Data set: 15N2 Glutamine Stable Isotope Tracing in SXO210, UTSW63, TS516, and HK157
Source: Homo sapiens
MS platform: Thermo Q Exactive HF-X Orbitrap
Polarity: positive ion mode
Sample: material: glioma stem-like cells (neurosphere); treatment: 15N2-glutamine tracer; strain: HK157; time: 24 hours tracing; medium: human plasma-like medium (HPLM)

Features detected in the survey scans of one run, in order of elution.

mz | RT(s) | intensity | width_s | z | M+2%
162.075 | 462 | 1.8e5 | 11 | - | -
301.073 | 462 | 1.4e5 | 6 | - | -
285.046 | 462 | 1.2e5 | 5 | - | -
177.043 | 462 | 1.2e5 | 6 | - | -
156.983 | 462 | 7.2e4 | 6 | - | -
232.065 | 462 | 4.0e4 | 7 | - | -
709.070 | 464 | 2.3e5 | 7 | - | -
92.016 | 464 | 1.9e5 | 5 | - | -
338.049 | 464 | 1.4e5 | 6 | - | -
417.955 | 464 | 1.2e5 | 5 | - | -
114.055 | 464 | 8.9e4 | 9 | - | -
144.982 | 464 | 8.5e4 | 5 | - | -
110.049 | 464 | 7.7e4 | 7 | - | -
141.113 | 465 | 3.1e5 | 14 | - | -
112.022 | 465 | 2.1e5 | 5 | - | -
313.982 | 465 | 2.1e5 | 8 | - | -
311.109 | 465 | 1.1e5 | 7 | - | -
319.847 | 465 | 8.3e4 | 6 | - | -
372.100 | 465 | 5.2e4 | 10 | - | -
167.048 | 466 | 3.3e5 | 7 | - | -
292.101 | 466 | 2.8e5 | 7 | - | -
210.079 | 466 | 2.7e5 | 13 | - | -
308.089 | 466 | 2.3e5 | 10 | - | -
116.070 | 466 | 2.3e5 | 10 | - | -
112.050 | 466 | 2.2e5 | 9 | - | -
275.088 | 466 | 1.9e5 | 6 | - | -
149.999 | 466 | 1.9e5 | 5 | - | -
97.028 | 466 | 1.8e5 | 7 | - | -
108.011 | 466 | 1.4e5 | 7 | - | -
239.105 | 466 | 1.1e5 | 8 | - | -
398.031 | 467 | 3.3e5 | 3 | - | -
495.924 | 467 | 3.2e5 | 5 | - | -
171.076 | 467 | 2.9e5 | 9 | - | -
332.560 | 467 | 2.8e5 | 5 | - | -
294.999 | 467 | 2.6e5 | 5 | - | -
435.987 | 467 | 2.5e5 | 5 | - | -
626.946 | 467 | 2.5e5 | 5 | - | -
457.969 | 467 | 2.4e5 | 5 | - | -
127.021 | 467 | 2.1e5 | 6 | - | -
374.939 | 467 | 1.9e5 | 5 | - | -
259.891 | 467 | 1.9e5 | 5 | - | -
243.917 | 467 | 1.9e5 | 9 | - | -
203.931 | 467 | 1.8e5 | 5 | - | -
642.920 | 467 | 1.8e5 | 5 | - | -
406.887 | 467 | 1.7e5 | 5 | - | -
227.944 | 467 | 1.6e5 | 7 | - | -
149.065 | 467 | 1.3e5 | 9 | - | -
360.148 | 467 | 1.3e5 | 3 | - | -
157.077 | 467 | 1.2e5 | 7 | - | -
303.873 | 467 | 1.2e5 | 7 | - | -
132.101 | 467 | 1.2e5 | 11 | - | -
144.065 | 467 | 1.0e5 | 8 | - | -
149.059 | 467 | 9.8e4 | 10 | - | -
187.955 | 467 | 9.5e4 | 6 | - | -
77.621 | 467 | 7.9e4 | 11 | - | -
95.085 | 467 | 6.9e4 | 39 | - | -
350.926 | 467 | 6.7e4 | 5 | - | -
208.118 | 468 | 3.3e5 | 10 | - | -
102.068 | 468 | 3.1e5 | 10 | - | -
80.049 | 468 | 3.1e5 | 10 | - | -
381.078 | 468 | 2.7e5 | 5 | - | -
91.054 | 468 | 2.2e5 | 11 | - | -
269.126 | 468 | 2.2e5 | 5 | - | -
149.060 | 468 | 2.0e5 | 5 | - | -
187.957 | 468 | 1.9e5 | 6 | - | -
154.085 | 468 | 1.3e5 | 7 | - | -
171.981 | 468 | 8.8e4 | 8 | - | -
77.577 | 468 | 8.8e4 | 10 | - | -
72.479 | 468 | 6.5e4 | 14 | - | -
159.076 | 468 | 6.0e4 | 9 | - | -
207.121 | 469 | 2.5e5 | 8 | - | -
152.031 | 469 | 1.7e5 | 7 | - | -
151.047 | 469 | 1.7e5 | 7 | - | -
542.066 | 469 | 1.0e5 | 10 | - | -
128.070 | 469 | 6.3e4 | 16 | - | -
80.309 | 469 | 4.7e4 | 10 | - | -
147.109 | 470 | 3.1e5 | 7 | - | -
148.106 | 470 | 3.1e5 | 8 | - | -
223.984 | 470 | 2.3e5 | 6 | - | -
686.094 | 470 | 2.2e5 | 8 | - | -
206.124 | 470 | 2.2e5 | 8 | - | -
147.082 | 470 | 2.0e5 | 5 | - | -
147.081 | 470 | 1.4e5 | 10 | - | -
178.058 | 470 | 1.3e5 | 6 | - | -
393.031 | 470 | 1.2e5 | 6 | - | -
524.054 | 470 | 1.1e5 | 6 | - | -
208.169 | 470 | 6.9e4 | 21 | - | -
72.081 | 470 | 6.0e4 | 8 | - | -
377.058 | 472 | 3.0e5 | 6 | - | -
222.987 | 472 | 2.8e5 | 6 | - | -
362.081 | 472 | 2.7e5 | 6 | - | -
224.981 | 472 | 2.1e5 | 7 | - | -
378.054 | 472 | 2.0e5 | 5 | - | -
360.087 | 472 | 1.8e5 | 5 | - | -
103.052 | 472 | 1.7e5 | 10 | - | -
379.051 | 472 | 1.3e5 | 6 | - | -
152.044 | 472 | 1.3e5 | 7 | - | -
531.128 | 472 | 1.1e5 | 3 | - | -
359.089 | 472 | 9.3e4 | 5 | - | -
708.076 | 472 | 8.0e4 | 7 | - | -
